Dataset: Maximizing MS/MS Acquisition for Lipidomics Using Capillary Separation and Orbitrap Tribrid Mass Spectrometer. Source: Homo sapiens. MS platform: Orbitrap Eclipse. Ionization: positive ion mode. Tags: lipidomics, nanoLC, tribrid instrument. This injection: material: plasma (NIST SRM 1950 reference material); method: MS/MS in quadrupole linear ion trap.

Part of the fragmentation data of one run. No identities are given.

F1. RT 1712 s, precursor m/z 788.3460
605.6440 47
524.4110 103
506.4680 42
504.4601 46
183.8450 999
104.9280 46
88.1060 215

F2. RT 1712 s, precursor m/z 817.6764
187.0690 29
186.0960 147
185.0520 231
184.0441 999
125.0030 24
86.0661 54

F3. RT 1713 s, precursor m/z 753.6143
614.6021 41
570.6390 59
338.2250 26
337.3120 26
186.0950 115
185.0851 307
184.0650 999
86.0940 44

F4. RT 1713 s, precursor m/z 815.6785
187.0611 28
186.0401 119
185.0150 241
184.0421 999
125.0021 23
86.1060 52

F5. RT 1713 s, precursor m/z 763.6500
763.6591 45
187.0800 27
186.0820 130
185.0381 251
183.9841 999
86.0831 41

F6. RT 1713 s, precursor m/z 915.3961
869.6450 189
686.6170 445
633.4670 999
632.5560 261
573.3220 139
450.3141 200
305.9791 124
184.1000 420
142.1441 269
86.0630 190

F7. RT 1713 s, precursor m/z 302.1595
284.1650 40
213.1830 164
163.0711 37
141.0650 84
123.1380 45
102.1350 58
98.9580 999
71.0090 38
56.9860 42
54.9330 66

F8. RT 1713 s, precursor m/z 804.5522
745.5340 346
663.4901 52
621.5170 999
607.3630 161
599.5360 81
551.3980 206
495.1960 192
184.0580 665
147.0401 183
86.0790 117

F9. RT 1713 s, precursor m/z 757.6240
496.3580 21
183.9850 999

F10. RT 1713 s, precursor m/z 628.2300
610.6650 828
301.1010 527
297.1100 644
241.0450 999
240.0740 483
239.0950 808
227.0940 736
225.0791 661
223.0820 760
221.1000 523

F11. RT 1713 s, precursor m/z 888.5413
705.6100 202
628.5320 126
605.5800 228
506.5600 204
322.0760 131
284.1390 605
268.0630 126
267.7440 130
183.9711 999
104.1050 143

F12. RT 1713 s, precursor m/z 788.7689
605.6650 35
524.4150 86
506.4410 36
504.3970 41
183.8620 999
183.1340 64

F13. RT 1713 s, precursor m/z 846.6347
787.5940 180
663.5391 130
641.6660 59
286.2881 29
184.0141 999
147.0110 67
124.9211 28
86.0960 102

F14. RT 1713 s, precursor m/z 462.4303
429.1411 340
389.3951 62
358.9080 999
341.0000 187
333.3651 342
167.0450 86
148.9940 96
95.0660 106
91.0331 92
72.9690 110

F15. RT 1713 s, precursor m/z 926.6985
602.5830 123
586.6281 46
584.6890 73
572.6301 43
280.2431 45
264.2610 129
262.2291 999
250.2050 84
183.9910 780
86.0240 45

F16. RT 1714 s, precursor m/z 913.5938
867.6780 262
730.5411 78
684.4960 302
631.2900 999
526.0771 66
448.2860 151
308.9651 83
307.9980 126
283.9111 84
184.0830 221

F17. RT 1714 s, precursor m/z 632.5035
448.5100 191
392.0970 195
337.2180 999
336.0490 843
335.1760 245
313.3791 320
280.1170 694
279.0590 513
184.0111 283
133.0740 219

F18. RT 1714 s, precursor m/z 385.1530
301.1111 423
297.0220 248
240.8260 238
239.0800 322
227.0760 999
226.0630 310
224.8790 647
167.0770 290
149.0100 317
91.0900 270

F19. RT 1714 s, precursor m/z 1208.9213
915.5400 193
792.6891 184
723.6540 155
714.6120 176
549.8040 161
505.3570 241
377.9521 180
262.2450 331
185.1430 319
184.1230 999

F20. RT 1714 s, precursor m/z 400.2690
277.1640 770
267.2070 995
249.2850 637
239.0740 677
199.1820 589
129.0010 665
110.9460 783
88.0400 999
71.0570 550
57.0250 858

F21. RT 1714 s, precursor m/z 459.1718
383.2030 644
300.0830 363
240.0941 427
239.0280 355
225.8540 279
224.9850 456
221.0560 410
167.0550 361
158.9960 999
148.9671 533

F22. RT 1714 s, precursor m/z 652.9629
637.4061 504
585.9670 274
581.2181 646
554.1510 999
553.8220 714
526.8730 530
511.8911 821
469.9580 586
442.7191 276
427.9070 312

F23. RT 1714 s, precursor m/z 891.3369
874.3660 140
504.2371 22
314.3610 999
184.9870 38
184.0791 333
86.0971 28

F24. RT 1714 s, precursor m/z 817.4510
758.6700 27
634.5961 25
186.9821 23
185.9930 120
184.9910 196
184.0260 999
86.0651 39

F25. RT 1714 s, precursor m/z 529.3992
512.4430 286
453.3520 25
369.2040 238
185.0010 312
184.0621 999
127.0631 44
124.9381 32
105.0840 197
104.1391 846
86.0680 65

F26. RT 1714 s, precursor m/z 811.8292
793.7271 63
628.6630 37
610.6720 81
262.2340 115
185.8740 21
183.8120 999
126.1300 71
105.1240 35
99.9710 70
99.0290 77

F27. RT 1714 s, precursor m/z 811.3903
793.7131 24
610.6160 29
262.2791 35
184.0031 999
125.9650 137
125.1370 22

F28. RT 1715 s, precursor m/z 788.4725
605.6120 491
524.5000 996
522.3640 116
506.4170 443
504.4081 458
341.3370 57
314.3741 63
127.0540 263
105.9670 185
104.8510 999

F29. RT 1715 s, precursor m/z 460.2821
383.3160 837
300.0211 621
240.0760 375
239.0421 367
226.1420 569
224.9310 461
221.0670 540
167.0311 413
158.9620 999
149.0430 615

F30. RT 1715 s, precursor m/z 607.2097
301.0771 308
241.1570 472
240.1720 452
239.0910 863
227.0560 464
225.0090 999
222.9890 363
221.0540 622
167.1160 346
148.9980 344

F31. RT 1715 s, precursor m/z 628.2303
611.6170 999
341.3921 561
297.1591 470
241.0800 642
240.0940 542
227.0150 602
226.0960 503
225.0730 464
223.1331 698
222.0970 413

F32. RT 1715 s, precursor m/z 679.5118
662.5120 146
661.5301 999
567.5120 112
452.4120 133
437.0680 126
435.3461 162
336.2151 243
210.0501 213
185.0920 129
184.0031 754

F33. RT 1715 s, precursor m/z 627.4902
610.6550 999
301.0351 195
299.0720 224
297.0670 251
241.0500 392
240.0251 196
239.0621 270
226.9931 317
225.0361 297
223.1051 326

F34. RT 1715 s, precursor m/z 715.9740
605.9120 692
578.9171 632
542.9390 485
514.9460 359
510.9430 967
468.8650 767
426.7090 923
399.7740 418
384.7891 999
356.7801 635

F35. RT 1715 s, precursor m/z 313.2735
225.0211 497
149.9400 286
149.0311 368
92.0301 501
91.0930 999
83.0200 41
81.0210 208
71.0121 46
57.0470 129
54.9740 389

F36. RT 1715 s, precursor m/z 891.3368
875.5760 98
875.2420 143
315.3500 999
314.3450 627
184.0921 105

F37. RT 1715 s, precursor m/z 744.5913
604.6340 116
185.0551 112
184.0500 999
86.0810 31

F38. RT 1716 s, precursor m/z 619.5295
601.5900 999
545.4860 322
527.4320 698
339.2750 214
337.1680 159
121.1531 148
109.0780 121
95.0550 266
83.1170 157
81.0840 236

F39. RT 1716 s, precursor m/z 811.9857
793.7321 30
610.7410 38
262.2430 47
183.9850 999
126.1440 118
88.0321 216
87.0950 384

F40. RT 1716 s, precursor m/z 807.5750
748.6620 109
624.6050 166
185.0240 141
184.0950 999
146.9890 24
124.9970 21
86.0311 62

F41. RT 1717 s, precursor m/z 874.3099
316.3490 892
315.3580 999
314.3590 316
184.0490 26
104.1340 21

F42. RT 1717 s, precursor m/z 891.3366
876.3940 236
875.6741 41
315.3450 999
314.3741 273
283.9071 24
184.1400 54

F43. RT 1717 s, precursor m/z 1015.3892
972.8860 147
924.5550 183
833.8770 128
741.4880 212
733.2650 137
610.8600 148
559.8650 130
318.3540 115
247.7771 139
142.0401 999

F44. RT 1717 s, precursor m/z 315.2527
203.2090 999
148.9641 381
139.1700 891
121.0630 540
97.1280 245
92.0510 230
90.9591 401
81.0900 238
71.0590 320
56.9851 465

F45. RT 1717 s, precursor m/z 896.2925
837.5330 999
713.8160 471
584.5610 260
565.2971 311
553.4031 331
530.5650 291
465.1290 312
374.1240 260
213.9680 257
142.0470 263

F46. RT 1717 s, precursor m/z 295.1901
295.1900 45
249.1480 23
229.0510 30
226.9790 169
225.0670 999
221.0361 27
91.0530 206
73.0301 215
56.9410 88

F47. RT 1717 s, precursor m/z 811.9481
793.7770 32
610.6331 43
264.3070 21
262.3191 38
183.8800 999
183.0710 44
126.0150 192
104.9270 95
88.0891 284

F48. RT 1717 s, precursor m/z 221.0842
209.0670 57
177.1140 50
148.9890 999
121.0710 49
107.0561 39
95.0960 39
92.9840 118
91.0441 212
74.9850 54
73.0660 152

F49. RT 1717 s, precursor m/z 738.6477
681.4920 24
599.5870 137
313.1941 49
186.0880 72
185.1001 218
184.0170 999

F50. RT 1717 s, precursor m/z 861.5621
802.3610 62
678.6030 260
605.4120 87
577.8640 136
577.4271 999
283.9710 57
184.0121 750
146.9461 60
104.0721 59
85.9910 186

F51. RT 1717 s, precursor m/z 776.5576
652.6851 134
593.5640 87
385.3370 91
316.3630 236
315.3530 207
314.3400 78
185.0361 58
184.0150 999
146.9561 60
86.0751 66

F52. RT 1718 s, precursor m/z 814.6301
186.0250 115
184.9700 316
184.1070 999
125.1370 27

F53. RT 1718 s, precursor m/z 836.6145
777.5900 184
653.6250 368
631.6700 118
185.0670 25
184.1171 999
147.0220 170

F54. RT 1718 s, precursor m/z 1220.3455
429.0210 119
359.9341 286
359.0140 861
356.0610 493
355.1451 999
299.0360 335
285.0100 539
225.2310 130
221.1151 109
184.0600 130

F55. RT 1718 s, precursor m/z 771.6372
630.5551 104
341.3080 27
185.0461 126
184.0500 999
86.1210 39

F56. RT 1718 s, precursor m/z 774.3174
652.5630 131
593.5060 92
571.5911 44
385.3490 59
316.3610 330
315.2650 311
314.1220 42
184.0110 999
146.9320 66
86.0530 63

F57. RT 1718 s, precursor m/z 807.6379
748.6610 342
624.6680 642
602.6180 26
185.0830 145
183.9980 999
146.9671 48
86.1200 108

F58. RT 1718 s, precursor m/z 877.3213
317.3441 671
316.7870 30
316.3170 999
315.3380 588
314.3240 84
184.0800 67
104.0350 23

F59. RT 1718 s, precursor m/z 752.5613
570.6431 83
186.0940 116
185.0430 299
184.0341 999
86.0831 40

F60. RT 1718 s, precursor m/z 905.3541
778.4641 446
654.7290 476
604.5360 357
344.0360 378
334.0590 348
320.9200 300
267.1990 562
202.0680 280
184.0621 999
104.1080 454
